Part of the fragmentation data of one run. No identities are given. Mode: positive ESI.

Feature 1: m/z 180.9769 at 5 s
strong (>30%): 61.0649 121.1174
medium (5-30%): 77.0418 98.9751 102.9629 123.0415 139.0508 139.9920 152.0498 153.0672

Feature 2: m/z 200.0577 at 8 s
strong (>30%): 98.9714
medium (5-30%): 54.9861 139.9945 159.0253
weak (<5%): 71.9505 88.1098 99.0089 158.9872

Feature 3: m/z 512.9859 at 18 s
strong (>30%): 89.0570 133.0803 177.1042 495.9377 501.6135 507.2890
medium (5-30%): 371.2115 415.2361 459.2598 501.9485

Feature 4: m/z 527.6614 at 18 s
strong (>30%): 89.0611 133.0862 177.1123 516.3099 521.9854 527.6608
medium (5-30%): 371.2275 415.2537 459.2803 522.3193

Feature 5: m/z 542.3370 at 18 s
strong (>30%): 89.0610 133.0862 177.1123 525.3087 530.9844 531.3185 536.6600 536.9934 542.3354
medium (5-30%): 415.2536

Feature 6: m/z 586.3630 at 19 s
strong (>30%): 89.0610 133.0861 177.1123 575.0106 580.6855 581.0201 586.3610
medium (5-30%): 459.2791 569.3339 575.3445

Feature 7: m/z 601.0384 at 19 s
strong (>30%): 133.0861 589.6860 595.3609 601.0357
medium (5-30%): 89.0610 177.1119 459.2787 584.0093 590.0200 595.6964

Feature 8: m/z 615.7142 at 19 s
strong (>30%): 133.0861 604.3614 610.0364 615.7104
medium (5-30%): 89.0610 177.1120 415.2543 459.2787 503.3053 610.3727

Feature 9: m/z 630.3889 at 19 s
strong (>30%): 133.0859 619.0363 624.7119 630.3869
medium (5-30%): 89.0611 177.1123 415.2522 613.3583 619.3713 625.0472

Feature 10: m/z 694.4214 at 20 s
strong (>30%): 133.0860 677.3937 685.9062 694.4191
medium (5-30%): 89.0611 177.1121 283.1749 327.2003 371.2266 415.2529

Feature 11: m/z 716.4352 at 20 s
strong (>30%): 699.4074 707.9196 716.4327
medium (5-30%): 89.0611 133.0862 177.1124 283.1750 327.2017 371.2278 375.2013

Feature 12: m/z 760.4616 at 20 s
strong (>30%): 743.4332 751.9463 760.4591
medium (5-30%): 89.0609 133.0860 177.1122 283.1750 327.2006 371.2269 415.2545

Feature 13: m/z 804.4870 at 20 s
strong (>30%): 795.9712 804.4833
medium (5-30%): 133.0859 177.1116 787.4583
weak (<5%): 89.0610 327.1989 371.2270 415.2523 698.4659

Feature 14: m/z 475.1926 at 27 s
strong (>30%): 475.1917
medium (5-30%): 88.1137 294.9307 376.9347 392.9054
weak (<5%): 89.1167 136.9416 412.9587 414.9638 458.3243

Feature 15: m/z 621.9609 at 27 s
strong (>30%): 426.1407 621.9650
medium (5-30%): 409.1508 425.1375
weak (<5%): 133.0805 217.1043 219.1660 561.8535 561.9790 616.3297

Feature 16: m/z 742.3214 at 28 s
strong (>30%): 425.1378 693.3343 712.3151 742.3207
medium (5-30%): 426.1322 427.1342 453.1667 454.1724 455.1703
weak (<5%): 409.1731

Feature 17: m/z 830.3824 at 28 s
strong (>30%): 781.3867 830.3861
medium (5-30%): 426.1365 778.3389 800.3542 800.3790
weak (<5%): 421.9239 425.1293 425.1477 821.9667

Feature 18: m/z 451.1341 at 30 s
strong (>30%): 434.2098 451.1362
medium (5-30%): 390.9810 395.1009 415.3061 434.1490
weak (<5%): 155.0722 346.0264 352.8921 369.1510

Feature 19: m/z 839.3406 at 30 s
strong (>30%): 425.1346 453.1653
medium (5-30%): 839.3375

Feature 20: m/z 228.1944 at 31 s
strong (>30%): 95.0868 175.1483 228.1979
medium (5-30%): 55.0576 67.0569 81.0713 109.1032 133.1026 193.1603 211.1708

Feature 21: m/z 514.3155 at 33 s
strong (>30%): 514.3162
medium (5-30%): 100.1133 119.0864 415.2124
weak (<5%): 55.0576 83.0869 135.0803 281.1395 454.1646 512.6886

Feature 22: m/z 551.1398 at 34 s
strong (>30%): 453.1674
medium (5-30%): 551.1428
weak (<5%): 431.2433

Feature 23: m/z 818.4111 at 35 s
strong (>30%): 415.2121 432.2390 818.4137
medium (5-30%): 119.0863 281.1391 387.1805 404.2068
weak (<5%): 135.0803

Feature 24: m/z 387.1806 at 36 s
strong (>30%): 105.0704 331.1310 387.1851
medium (5-30%): 121.0643 175.0156
weak (<5%): 119.0504 231.0789 267.1219 275.0678 281.1010

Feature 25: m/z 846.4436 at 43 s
strong (>30%): 415.2103 432.2371
medium (5-30%): 119.0861 281.1381 846.4384
weak (<5%): 135.0807 295.1177 397.2002

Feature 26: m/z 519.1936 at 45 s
strong (>30%): 437.1930
medium (5-30%): 459.1747 519.1946
weak (<5%): 416.2143 502.2904

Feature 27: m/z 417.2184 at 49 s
strong (>30%): 119.0856 120.0889 417.2167
medium (5-30%): 121.0923 135.0805 136.0833 344.1318 400.1970
weak (<5%): 133.0640 283.1458

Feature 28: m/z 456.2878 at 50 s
strong (>30%): 88.1132 456.2861
weak (<5%): 59.0620 156.1416 240.1677 324.9164 403.3195 421.3313 438.8742 439.3366

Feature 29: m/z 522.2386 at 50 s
strong (>30%): 393.0848 449.1491
medium (5-30%): 337.0225 505.2136 522.2378
weak (<5%): 88.1131 260.9904 437.1933 460.1781 466.1783

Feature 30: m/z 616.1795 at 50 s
strong (>30%): 616.1731
medium (5-30%): 557.1603
weak (<5%): 133.0856 230.2496 371.2289 459.2770 498.1581 599.4435 604.6901 610.3674

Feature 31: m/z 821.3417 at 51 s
strong (>30%): 407.1826 437.1928 453.1668
medium (5-30%): 407.1417
weak (<5%): 423.1534

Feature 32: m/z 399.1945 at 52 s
strong (>30%): 343.1299 399.1942
medium (5-30%): 119.0863 175.0163 199.0741 227.0500 235.1504 256.9626 287.0656 338.9704

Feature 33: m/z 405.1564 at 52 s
strong (>30%): 349.0975
medium (5-30%): 133.0630 175.0163 285.1709 293.0324 345.2376 349.1271 388.1806 388.1975 388.2459

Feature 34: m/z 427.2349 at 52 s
strong (>30%): 427.2376
medium (5-30%): 59.0633 344.9887 410.3226
weak (<5%): 119.0871 307.2111 323.0163 356.2646 367.2428 409.3150

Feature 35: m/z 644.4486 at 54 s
strong (>30%): 230.2478 644.4575
medium (5-30%): 459.2810
weak (<5%): 415.2586 627.4765

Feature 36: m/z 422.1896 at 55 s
strong (>30%): 349.0965 405.1597 422.1921
medium (5-30%): 175.0161 293.0352
weak (<5%): 231.0783

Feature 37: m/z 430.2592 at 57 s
strong (>30%): 88.1133 133.0639 251.1261 430.2573
medium (5-30%): 385.2033 413.1979
weak (<5%): 119.0846 279.1215 333.3027 370.2298

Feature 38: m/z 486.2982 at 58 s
strong (>30%): 383.1111 469.1863 486.2959
medium (5-30%): 88.1128 149.0218 235.0972
weak (<5%): 199.0764 217.0820 303.1572 401.1193

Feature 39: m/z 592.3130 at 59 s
strong (>30%): 592.3197
medium (5-30%): 88.1149 495.3946 512.4188
weak (<5%): 178.1279 184.0762 437.1950 532.1476 560.3829 560.4038

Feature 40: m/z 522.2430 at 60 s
strong (>30%): 449.1469 505.2214
medium (5-30%): 88.1119 105.0712 265.1022 272.2553 337.0239 393.0820
weak (<5%): 119.0472 385.1696

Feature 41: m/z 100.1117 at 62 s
strong (>30%): 55.0574 83.0879 100.1142
weak (<5%): 53.0409

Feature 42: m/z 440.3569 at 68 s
strong (>30%): 423.3303 440.3546
medium (5-30%): 89.0624 133.0622 133.0845 177.1108 273.1453 283.1756 289.1411 423.2132

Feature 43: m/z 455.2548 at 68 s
strong (>30%): 59.0627 455.2521
weak (<5%): 88.1109 264.9547 301.1336 335.1561 395.0988 395.1461 420.3104 420.3407

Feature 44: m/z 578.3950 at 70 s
strong (>30%): 520.3408
medium (5-30%): 184.0734 578.3881
weak (<5%): 502.3319

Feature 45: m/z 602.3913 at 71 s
strong (>30%): 544.3392
medium (5-30%): 184.0727 602.3917
weak (<5%): 526.3293

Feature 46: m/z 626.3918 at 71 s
strong (>30%): 568.3396
medium (5-30%): 184.0727 626.3900
weak (<5%): 104.1076 550.3285 566.3112

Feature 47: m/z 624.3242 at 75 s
strong (>30%): 483.2487 542.3199 624.3163
medium (5-30%): 461.2031 503.1884 564.3060
weak (<5%): 104.1083 521.2174 566.3206 594.2891

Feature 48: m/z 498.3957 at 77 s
strong (>30%): 327.2023 498.3997
medium (5-30%): 89.0607 133.0851 177.1118 184.0735 186.0790 481.3747
weak (<5%): 185.0753 372.9670

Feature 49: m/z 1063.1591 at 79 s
strong (>30%): 1063.1543
weak (<5%): 184.0738 483.2443 520.3378 542.3201 543.3239 544.3386 1039.6683 1040.6760 1061.6475

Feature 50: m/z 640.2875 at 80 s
strong (>30%): 542.3224 558.2919 640.2891
medium (5-30%): 483.2464 499.2239 537.1870 566.3146 580.3025
weak (<5%): 506.7238 623.3234

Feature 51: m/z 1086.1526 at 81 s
strong (>30%): 542.3199 566.3186 1086.1570
medium (5-30%): 483.2502 507.2476 543.3235 567.3224 1061.6437 1061.6705 1062.6493

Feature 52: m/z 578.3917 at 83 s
strong (>30%): 520.3388
medium (5-30%): 184.0730 502.3285 578.3918
weak (<5%): 104.1073 518.3195

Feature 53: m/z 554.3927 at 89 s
strong (>30%): 496.3380
medium (5-30%): 184.0732 478.3277 554.3911
weak (<5%): 104.1076

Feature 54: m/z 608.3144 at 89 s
strong (>30%): 608.3107
medium (5-30%): 521.3430 534.2841 549.2375 573.4528
weak (<5%): 184.0702 435.3418 496.3315 591.4579 591.4694

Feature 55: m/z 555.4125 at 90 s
strong (>30%): 497.3434
medium (5-30%): 184.0732 479.3318 496.3391
weak (<5%): 104.1078 185.0766

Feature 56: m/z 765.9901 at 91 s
strong (>30%): 518.3192
medium (5-30%): 459.2476 765.9827
weak (<5%): 104.1076

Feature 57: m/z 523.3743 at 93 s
strong (>30%): 184.0738
medium (5-30%): 185.0770 505.3486
weak (<5%): 125.0009

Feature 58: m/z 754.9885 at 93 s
strong (>30%): 496.3389 518.3214 754.9888
medium (5-30%): 184.0712 459.2492
weak (<5%): 104.1084 478.3275 599.4437

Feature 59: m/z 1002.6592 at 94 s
strong (>30%): 1002.6542
medium (5-30%): 496.3395 991.6692
weak (<5%): 104.1076 459.2505 478.3314 510.3586 518.3210 754.9927 999.4516

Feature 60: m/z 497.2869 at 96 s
strong (>30%): 104.1078 184.0728 185.0759 479.3315
medium (5-30%): 86.0979 105.1112 125.0001 314.2769 420.2584 495.7633

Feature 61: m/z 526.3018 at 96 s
strong (>30%): 518.3198 526.3026
medium (5-30%): 104.1084 327.2003 419.1903 459.2451 475.2290 508.3492 509.3904 509.4095

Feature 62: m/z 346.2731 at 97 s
strong (>30%): 329.0084 346.2761
medium (5-30%): 98.9842 174.9928 214.0519 242.0105 252.9991 284.0164 302.0294
weak (<5%): 115.1244

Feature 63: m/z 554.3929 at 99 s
strong (>30%): 496.3395
medium (5-30%): 184.0731 478.3286 554.3920
weak (<5%): 104.1075

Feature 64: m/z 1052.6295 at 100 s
strong (>30%): 1052.6412
medium (5-30%): 496.3404 518.3226 544.3356 994.6844 1039.6656
weak (<5%): 485.2649 519.3207 1015.6801 1021.6248

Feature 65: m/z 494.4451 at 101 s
strong (>30%): 88.1128 435.1685 477.2134 494.4417
medium (5-30%): 183.0423 184.0731 228.9989 431.1869 463.7607 472.7692

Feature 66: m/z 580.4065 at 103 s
strong (>30%): 522.3551
medium (5-30%): 184.0736 504.3433 580.4066

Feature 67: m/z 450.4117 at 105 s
strong (>30%): 88.1133 450.4164
medium (5-30%): 415.3184 433.1455 433.2174
weak (<5%): 147.0810 349.2183 391.2639 432.2777 433.1597

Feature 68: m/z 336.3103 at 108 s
strong (>30%): 151.0961 319.2871
medium (5-30%): 89.0603 133.0850
weak (<5%): 301.2878

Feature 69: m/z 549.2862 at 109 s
strong (>30%): 549.2941
medium (5-30%): 59.0629 184.0727 490.2394
weak (<5%): 104.1082 185.0766 435.1642 437.1917 489.2356 531.3591

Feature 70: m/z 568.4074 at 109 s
strong (>30%): 510.3546
medium (5-30%): 184.0727 568.4089
weak (<5%): 104.1088 492.3436

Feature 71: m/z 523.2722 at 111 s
strong (>30%): 184.0735 505.3469
medium (5-30%): 104.1079 105.1114 125.0004 185.0771 340.2918 523.2676
weak (<5%): 59.0633 521.6943

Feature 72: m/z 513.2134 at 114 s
strong (>30%): 457.1516 513.2150
medium (5-30%): 184.0732 495.3531
weak (<5%): 185.0772 186.0778 327.1989 393.1840

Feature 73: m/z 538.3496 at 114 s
strong (>30%): 259.0138 465.1772 473.2513 478.1851 480.3441 521.2447 532.3405
medium (5-30%): 437.1703 439.2417 521.1896

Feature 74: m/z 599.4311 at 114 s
strong (>30%): 319.1948 511.3553 512.3606
medium (5-30%): 104.1071 184.0726 219.1751 364.1848 470.2283 510.3542 526.2932

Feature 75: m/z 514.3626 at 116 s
strong (>30%): 458.1552 514.3640
medium (5-30%): 100.1130 119.0844 184.0706 415.2079 457.1494 496.3458
weak (<5%): 186.0773 496.3711

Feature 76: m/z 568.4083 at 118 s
strong (>30%): 510.3541
medium (5-30%): 184.0729 492.3436 568.4057
weak (<5%): 104.1073

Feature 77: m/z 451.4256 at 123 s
strong (>30%): 352.3222 434.1556 451.4238
medium (5-30%): 100.1133 335.2920 378.0896
weak (<5%): 147.1153 244.9952 377.0971 433.3756

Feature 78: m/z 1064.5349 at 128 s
strong (>30%): 576.3248
medium (5-30%): 531.2736 532.3386 533.3390 1064.5372
weak (<5%): 534.2985 534.3420

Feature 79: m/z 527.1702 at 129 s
strong (>30%): 527.1733
medium (5-30%): 184.0739 185.0759 186.0778 471.1123 510.1889
weak (<5%): 454.1233 457.1527 509.3789 510.4085

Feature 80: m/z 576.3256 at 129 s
strong (>30%): 531.2744 576.3260
medium (5-30%): 88.1135 119.0857 263.1271 397.1999
weak (<5%): 133.0647 235.1474 307.1172 411.1799

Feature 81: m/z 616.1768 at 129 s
strong (>30%): 616.1739
medium (5-30%): 557.1617
weak (<5%): 86.0972 360.1709 556.2168 556.2501 556.2711 598.4282 599.4257 599.4619

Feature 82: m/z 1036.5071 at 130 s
strong (>30%): 531.2742 548.2991 1036.5096
medium (5-30%): 397.2004 547.2695
weak (<5%): 119.0862 263.1281 411.1787 546.3522 547.3581

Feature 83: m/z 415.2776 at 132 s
strong (>30%): 295.1945
medium (5-30%): 355.2142 355.2512 415.2826
weak (<5%): 313.2041

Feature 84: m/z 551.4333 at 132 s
strong (>30%): 295.1956 534.2859 551.4349
medium (5-30%): 119.0858 120.0903
weak (<5%): 184.0706 313.2058 400.2174 533.2806 533.4529

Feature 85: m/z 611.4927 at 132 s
strong (>30%): 295.1950 524.3716 551.4362
medium (5-30%): 184.0734
weak (<5%): 313.2056 355.2153

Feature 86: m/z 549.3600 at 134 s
strong (>30%): 532.2762 549.3606
medium (5-30%): 119.0859 120.0893 263.1276 398.2025 490.2901
weak (<5%): 133.0651 264.1294 412.1818

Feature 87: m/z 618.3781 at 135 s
strong (>30%): 618.3771
medium (5-30%): 88.1130
weak (<5%): 531.2694 558.4446 616.4086

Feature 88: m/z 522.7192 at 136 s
strong (>30%): 184.0736 504.3501
medium (5-30%): 86.0992 104.1057 125.0032 132.1371 186.0870 310.3214 506.3673
weak (<5%): 104.1171

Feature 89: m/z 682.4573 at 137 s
strong (>30%): 622.3386
medium (5-30%): 506.2857 554.3359 562.3210 682.4532
weak (<5%): 104.1078 459.2197 546.3531 605.1889

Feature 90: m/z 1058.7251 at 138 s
strong (>30%): 1058.7169
medium (5-30%): 524.3683 1047.7332
weak (<5%): 506.3575 538.3864 546.3546 797.0414

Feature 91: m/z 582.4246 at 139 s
strong (>30%): 524.3700
medium (5-30%): 184.0737 506.3602 582.4235
weak (<5%): 104.1082

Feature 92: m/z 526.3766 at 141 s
strong (>30%): 526.3758
medium (5-30%): 104.1087 184.0742 185.0772 186.0786 508.3670
weak (<5%): 86.0985 105.1119 125.0005 343.3107

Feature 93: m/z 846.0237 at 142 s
strong (>30%): 546.3512 816.0084 846.0311
medium (5-30%): 104.1063 487.2897 512.2729 562.3068 562.3257 563.3211
weak (<5%): 786.4971

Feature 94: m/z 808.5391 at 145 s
strong (>30%): 546.3519 547.3563 808.5355
medium (5-30%): 487.2803 488.2831
weak (<5%): 543.3409

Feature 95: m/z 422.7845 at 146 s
strong (>30%): 422.7897
medium (5-30%): 104.1084 125.0011 184.0738 192.9560 222.0200 240.1011 296.0576 321.2071 323.2280

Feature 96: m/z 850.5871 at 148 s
strong (>30%): 546.3521 850.5875
medium (5-30%): 465.2372 487.2823 568.3322
weak (<5%): 104.1077 547.3508 659.2883 790.5309

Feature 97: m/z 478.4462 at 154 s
strong (>30%): 88.1135 478.4469
weak (<5%): 418.1960 443.3264

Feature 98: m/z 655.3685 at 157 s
strong (>30%): 582.2447 638.3066
medium (5-30%): 526.1832 581.2423 637.3050
weak (<5%): 337.0244 393.0870 394.0912 525.1802 639.3193

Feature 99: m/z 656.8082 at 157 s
strong (>30%): 581.2420 583.2476 637.3049 639.3096 656.8074
medium (5-30%): 525.1819 527.1838 582.2448 638.3117 654.3301

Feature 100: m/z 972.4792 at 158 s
strong (>30%): 637.3043 654.3315
medium (5-30%): 581.2429 972.4778
weak (<5%): 525.1779 638.3066

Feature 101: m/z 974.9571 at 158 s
strong (>30%): 637.3033 659.2853 974.9568
medium (5-30%): 581.2407 638.3076 639.3087 654.3298 966.4510
weak (<5%): 640.3134 655.3336

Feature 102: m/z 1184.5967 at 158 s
strong (>30%): 531.2737 1184.5963
medium (5-30%): 397.2003 548.3010 637.3035
weak (<5%): 119.0863 411.1801 654.3321

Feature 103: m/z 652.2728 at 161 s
strong (>30%): 635.2902
medium (5-30%): 184.0750
weak (<5%): 579.2284

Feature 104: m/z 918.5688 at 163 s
strong (>30%): 581.2455 637.3042 918.5809
weak (<5%): 531.2845 883.5103 887.3710

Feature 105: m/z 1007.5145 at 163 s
strong (>30%): 369.2931 370.2972 371.3060
medium (5-30%): 371.2816 637.2766 637.3201 638.3015 676.2706 726.4438 976.3520

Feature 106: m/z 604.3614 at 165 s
strong (>30%): 604.3615
medium (5-30%): 74.0974 531.2756
weak (<5%): 119.0838 263.1289 397.2137 411.1810 487.2686 546.3607 572.4589

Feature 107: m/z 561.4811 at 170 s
strong (>30%): 502.2988 561.4860
medium (5-30%): 104.1077 501.2925
weak (<5%): 146.9798 501.3094 526.3928 543.4677 543.4854 559.5908

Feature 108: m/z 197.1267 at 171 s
strong (>30%): 113.0333 197.1300
medium (5-30%): 95.0632 110.0500 141.0871 154.9073 155.0860 155.1200 169.1547 179.1220

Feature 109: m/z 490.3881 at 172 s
strong (>30%): 100.1129 490.3849
medium (5-30%): 83.0871 447.2891 455.3081 455.3428 473.3964
weak (<5%): 55.0601 88.1139 447.2711

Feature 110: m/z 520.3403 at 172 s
strong (>30%): 503.3254 520.3419
medium (5-30%): 184.0706 251.0461 377.1873 485.4086
weak (<5%): 104.1082 478.2022 502.3315 503.4107

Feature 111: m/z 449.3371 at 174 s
strong (>30%): 59.0631 449.3406
medium (5-30%): 88.1128
weak (<5%): 102.1259 194.9768 328.9979 366.2189 389.1545 431.3522

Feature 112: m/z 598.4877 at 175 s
strong (>30%): 598.4819
medium (5-30%): 59.0618 539.2535 545.4906 563.4962 581.4668
weak (<5%): 371.2238 405.3554 581.4409 581.5084

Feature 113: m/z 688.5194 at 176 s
strong (>30%): 688.5168
medium (5-30%): 184.0747 503.3058
weak (<5%): 89.0607 133.0844 177.1104 554.2583 671.3218 671.4842 686.2778

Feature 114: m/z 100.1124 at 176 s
strong (>30%): 55.0575 83.0874 100.1137
weak (<5%): 53.0423 58.0692

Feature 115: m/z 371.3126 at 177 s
strong (>30%): 59.0623 88.1134 355.0742
medium (5-30%): 129.0549 147.0605 266.9926 281.0493 310.3086 354.3320 371.3093

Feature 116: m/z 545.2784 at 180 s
strong (>30%): 435.1676 545.2777
medium (5-30%): 183.0410 229.0021 379.1067
weak (<5%): 165.0297

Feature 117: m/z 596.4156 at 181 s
strong (>30%): 403.3568 596.4182
medium (5-30%): 123.0429 427.3571 525.3575 543.3642 561.4836 579.3864
weak (<5%): 536.2755 579.4938

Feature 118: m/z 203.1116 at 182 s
strong (>30%): 82.9980 101.0096 143.0549
medium (5-30%): 111.0068 120.9375 139.0564 143.0186 143.0686 168.1015 186.1147

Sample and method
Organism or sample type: Rattus norvegicus
This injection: method: RP LC-QTOF; sex: Male; material: plasma; strain: high capacity runner (HCR); time: 4 week of age; treatment: untrained control
Title: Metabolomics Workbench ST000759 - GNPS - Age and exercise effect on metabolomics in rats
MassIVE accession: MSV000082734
